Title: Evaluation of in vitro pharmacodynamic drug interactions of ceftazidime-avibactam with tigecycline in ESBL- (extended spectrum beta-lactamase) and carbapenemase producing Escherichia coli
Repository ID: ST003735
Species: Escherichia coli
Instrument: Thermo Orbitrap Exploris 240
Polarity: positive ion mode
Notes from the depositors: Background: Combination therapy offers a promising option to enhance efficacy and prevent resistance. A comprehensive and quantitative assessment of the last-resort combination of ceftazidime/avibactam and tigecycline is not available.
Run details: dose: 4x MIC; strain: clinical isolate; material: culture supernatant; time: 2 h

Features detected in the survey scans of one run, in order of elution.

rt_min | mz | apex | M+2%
7.80 | 173.0919 | 9.2e5 | -
7.80 | 259.1532 | 7.9e5 | -
7.82 | 405.2130 | 3.6e6 | -
7.82 | 120.0806 | 2.3e6 | -
7.82 | 157.0970 | 7.7e5 | -
7.82 | 452.1903 | 6.0e5 | -
7.83 | 246.1447 | 1.5e6 | -
7.83 | 364.1977 | 1.5e6 | -
7.85 | 570.3239 | 3.8e6 | 11
7.85 | 341.1817 | 2.7e6 | -
7.85 | 359.2650 | 2.6e6 | -
7.85 | 253.1017 | 1.1e6 | -
7.85 | 303.2024 | 1.0e6 | -
7.85 | 233.0953 | 6.3e5 | -
7.85 | 424.2075 | 6.2e5 | -
7.86 | 230.1497 | 3.8e6 | -
7.86 | 302.1708 | 2.6e6 | -
7.86 | 778.4080 | 8.9e5 | -
7.86 | 271.1529 | 7.9e5 | -
7.88 | 483.2920 | 5.7e6 | 4
7.88 | 222.0759 | 3.0e6 | -
7.88 | 412.1823 | 8.9e5 | -
7.88 | 227.6547 | 8.8e5 | -
7.88 | 409.1714 | 7.1e5 | -
7.89 | 428.2136 | 4.5e6 | -
7.89 | 116.0731 | 5.7e5 | -
7.91 | 462.1979 | 1.6e6 | -
7.91 | 260.1602 | 9.2e5 | -
7.91 | 440.2135 | 7.2e5 | -
7.91 | 384.2239 | 6.7e5 | -
7.91 | 461.2602 | 6.4e5 | -
7.92 | 90.0548 | 1.6e6 | -
7.92 | 546.3127 | 1.1e6 | -
7.92 | 719.4172 | 8.5e5 | -
7.92 | 148.0967 | 6.4e5 | -
7.94 | 143.1177 | 9.7e5 | -
7.94 | 213.1596 | 9.0e5 | -
7.94 | 305.1340 | 8.0e5 | -
7.94 | 352.1535 | 6.3e5 | -
7.94 | 123.0843 | 5.9e5 | -
7.96 | 253.1181 | 6.0e6 | -
7.96 | 879.4554 | 1.6e6 | 12
7.96 | 320.1812 | 1.0e6 | -
7.97 | 277.1179 | 4.4e6 | -
7.97 | 598.3300 | 1.2e6 | -
7.97 | 674.3494 | 7.9e5 | -
7.97 | 378.1692 | 7.5e5 | -
7.99 | 357.2130 | 3.0e6 | -
7.99 | 424.2076 | 2.6e6 | -
7.99 | 129.1021 | 2.4e6 | -
7.99 | 535.2504 | 2.0e6 | -
7.99 | 157.0970 | 7.5e5 | -
7.99 | 447.2448 | 7.3e5 | -
7.99 | 434.1919 | 7.1e5 | -
7.99 | 332.1813 | 6.3e5 | -
8.00 | 344.1813 | 5.0e6 | -
8.02 | 385.1238 | 4.5e6 | -
8.02 | 217.0817 | 3.7e6 | -
8.02 | 341.1339 | 2.3e6 | -
8.03 | 338.0499 | 1.0e6 | -
8.03 | 713.0657 | 8.9e5 | -
8.03 | 715.0626 | 6.0e5 | -
8.03 | 70.0637 | 5.8e5 | -
8.05 | 285.0467 | 7.4e5 | -
8.05 | 711.0687 | 7.2e5 | -
8.06 | 340.0469 | 7.7e5 | -
8.08 | 118.0861 | 5.5e6 | -
8.08 | 74.0599 | 1.3e6 | -
8.09 | 463.1852 | 5.8e5 | -
8.11 | 292.1289 | 6.7e5 | -
8.11 | 495.2113 | 6.5e5 | -
8.13 | 305.1340 | 5.8e6 | -
8.13 | 277.0850 | 4.7e6 | 5
8.13 | 229.1181 | 9.6e5 | 13
8.13 | 424.2075 | 6.9e5 | -
8.14 | 258.1083 | 1.4e6 | -
8.14 | 359.2650 | 1.1e6 | -
8.14 | 265.1544 | 9.6e5 | -
8.14 | 385.2192 | 6.3e5 | -
8.14 | 281.1493 | 6.2e5 | -
8.16 | 130.0497 | 2.8e6 | -
8.16 | 185.0919 | 1.2e6 | -
8.16 | 146.0810 | 1.2e6 | -
8.16 | 400.2076 | 1.2e6 | -
8.16 | 225.1232 | 7.9e5 | -
8.16 | 127.0500 | 7.8e5 | -
8.16 | 305.1129 | 6.1e5 | -
8.16 | 197.1283 | 5.9e5 | -
8.17 | 269.1606 | 6.5e6 | 3
8.17 | 174.0872 | 3.9e6 | 12
8.17 | 249.0902 | 3.4e6 | -
8.17 | 230.1497 | 3.0e6 | -
8.17 | 257.1494 | 2.6e6 | -
8.17 | 336.1585 | 1.4e6 | -
8.17 | 267.1085 | 1.4e6 | -
8.17 | 462.1980 | 1.2e6 | -
8.17 | 320.1813 | 1.2e6 | -
8.17 | 531.2767 | 1.1e6 | -
8.17 | 267.1009 | 1.1e6 | -
8.17 | 245.0767 | 1.1e6 | -
8.17 | 199.1076 | 9.9e5 | -
8.17 | 213.0868 | 9.3e5 | -
8.17 | 211.1439 | 8.4e5 | -
8.17 | 434.1919 | 8.0e5 | -
8.17 | 447.2447 | 7.9e5 | -
8.17 | 527.2818 | 7.8e5 | -
8.17 | 207.0796 | 7.5e5 | -
8.17 | 322.1393 | 7.4e5 | -
8.17 | 582.2874 | 7.0e5 | -
8.17 | 239.1388 | 6.0e5 | -
8.19 | 122.0810 | 5.8e6 | -
8.19 | 401.2868 | 1.9e6 | -
8.19 | 148.0603 | 1.3e6 | -
8.19 | 169.0970 | 1.2e6 | -
8.19 | 410.2031 | 8.8e5 | -
8.19 | 241.1545 | 7.0e5 | -
8.19 | 291.0972 | 6.6e5 | -
8.19 | 102.0548 | 6.4e5 | -
8.19 | 171.0763 | 6.3e5 | -
8.19 | 435.2710 | 6.2e5 | -
8.19 | 291.1336 | 6.2e5 | -
8.20 | 283.1261 | 4.6e6 | -
8.20 | 211.1063 | 8.7e5 | -
8.20 | 241.1160 | 8.3e5 | -
8.22 | 233.0870 | 1.0e6 | -
8.22 | 279.1311 | 1.0e6 | -
8.22 | 265.1157 | 7.4e5 | -
8.23 | 174.0136 | 5.8e6 | -
8.23 | 162.9976 | 2.4e6 | -
8.23 | 309.9883 | 2.3e6 | -
8.23 | 184.9796 | 1.7e6 | -
8.23 | 263.0976 | 1.7e6 | -
8.23 | 252.9670 | 1.3e6 | -
8.25 | 352.8973 | 6.3e6 | 34
8.25 | 682.8047 | 1.9e6 | -
8.25 | 616.8145 | 1.6e6 | -
8.25 | 750.7919 | 1.3e6 | -
8.25 | 684.8017 | 1.2e6 | -
8.25 | 752.7890 | 9.5e5 | 16
8.25 | 896.7952 | 6.2e5 | -
8.25 | 377.9758 | 6.0e5 | -
8.25 | 331.0849 | 5.8e5 | -
8.26 | 556.8591 | 6.4e6 | 32
8.26 | 624.8463 | 5.6e6 | 31
8.26 | 702.8623 | 5.1e6 | 5
8.26 | 692.8335 | 4.2e6 | 30
8.26 | 422.8816 | 3.1e6 | -
8.26 | 770.8495 | 3.1e6 | 5
8.26 | 760.8208 | 2.9e6 | 31
8.26 | 838.8368 | 1.8e6 | -
8.26 | 828.8080 | 1.8e6 | 35
8.26 | 176.0656 | 1.8e6 | -
8.26 | 162.0500 | 1.5e6 | -
8.26 | 194.0221 | 6.2e5 | -
8.28 | 294.9386 | 3.0e6 | -
8.28 | 296.0090 | 1.6e6 | -
8.28 | 134.0187 | 9.3e5 | -
8.28 | 284.9098 | 8.8e5 | -
8.28 | 64.0156 | 7.7e5 | -
8.28 | 210.0500 | 6.1e5 | -
8.29 | 160.0343 | 4.1e6 | -
8.29 | 312.0404 | 8.7e5 | -
8.29 | 298.0247 | 6.9e5 | -
8.29 | 421.8880 | 5.8e5 | -
8.31 | 395.0775 | 1.9e6 | -
8.31 | 463.0648 | 9.1e5 | -
8.31 | 818.7795 | 8.4e5 | 70
8.31 | 531.0519 | 7.2e5 | -
8.31 | 357.0430 | 5.7e5 | -
8.33 | 122.0810 | 6.7e6 | -
8.33 | 478.8432 | 3.0e6 | 64
8.33 | 305.1081 | 3.0e6 | -
8.33 | 546.8305 | 2.9e6 | 67
8.33 | 327.0900 | 2.6e6 | -
8.33 | 614.8176 | 2.4e6 | -
8.33 | 373.0955 | 7.4e5 | -
8.33 | 742.7605 | 6.4e5 | -
8.34 | 410.8559 | 5.1e6 | -
8.34 | 412.8530 | 3.1e6 | 17
8.34 | 261.1443 | 2.8e6 | -
8.34 | 342.8685 | 2.4e6 | -
8.34 | 536.8017 | 1.7e6 | 103
8.34 | 344.8655 | 1.5e6 | -
8.34 | 606.7859 | 1.2e6 | -
8.34 | 604.7888 | 1.2e6 | -
8.34 | 283.1262 | 1.1e6 | -
8.34 | 672.7762 | 9.8e5 | -
8.34 | 664.7444 | 9.2e5 | -
8.34 | 385.0488 | 8.1e5 | -
8.34 | 674.7731 | 7.9e5 | -
8.34 | 319.1714 | 7.4e5 | -
8.34 | 740.7635 | 7.1e5 | -
8.34 | 662.7474 | 6.5e5 | -
8.34 | 732.7318 | 6.0e5 | -
8.36 | 400.8272 | 2.9e6 | -
8.36 | 402.8242 | 2.7e6 | -
8.36 | 468.8145 | 1.9e6 | -
8.36 | 470.8115 | 1.7e6 | -
8.36 | 460.7828 | 1.6e6 | -
8.36 | 526.7730 | 1.1e6 | -
